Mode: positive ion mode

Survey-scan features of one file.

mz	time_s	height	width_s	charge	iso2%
480.419	1027	1.7e2	12	-	-
605.541	1027	1.6e2	12	-	-
484.365	1028	3.0e2	17	-	-
550.502	1028	2.6e2	21	-	-
684.559	1028	1.6e2	21	-	-
664.613	1028	1.4e2	6	-	-
634.582	1028	2.2e2	5	-	-
574.492	1028	1.8e2	9	-	-
593.545	1028	1.7e2	20	-	-
532.453	1028	1.5e2	20	-	-
620.573	1029	2.4e2	68	-	-
537.485	1029	1.6e2	8	-	-
609.568	1029	1.5e2	6	-	-
630.559	1029	1.5e2	21	-	-
492.426	1029	1.4e2	31	-	-
564.514	1030	2.8e2	28	-	-
554.536	1030	1.6e2	6	-	-
650.611	1030	1.5e2	4	-	-
540.521	1030	1.4e2	10	-	-
507.437	1030	1.4e2	9	-	-
542.416	1031	1.7e2	4	-	-
612.504	1031	1.5e2	9	-	-
560.483	1032	1.9e2	72	-	-
596.577	1032	1.7e2	18	-	-
603.514	1032	1.4e2	10	-	-
764.498	1032	6.6e2	6	1	-
763.479	1032	5.8e2	5	-	-
663.422	1032	3.4e2	4	1	-
750.484	1032	3.3e2	7	1	25
708.480	1032	2.5e2	6	1	-
482.407	1032	2.4e2	21	-	-
607.557	1032	1.4e2	9	-	-
694.466	1033	2.7e2	4	-	-
618.557	1033	2.2e2	75	-	-
445.305	1033	1.9e2	98	-	-
656.544	1033	1.8e2	5	-	-
565.510	1033	1.7e2	22	-	-
602.524	1033	1.9e2	28	-	-
648.599	1033	1.8e2	45	1	-
630.553	1033	1.7e2	4	-	-
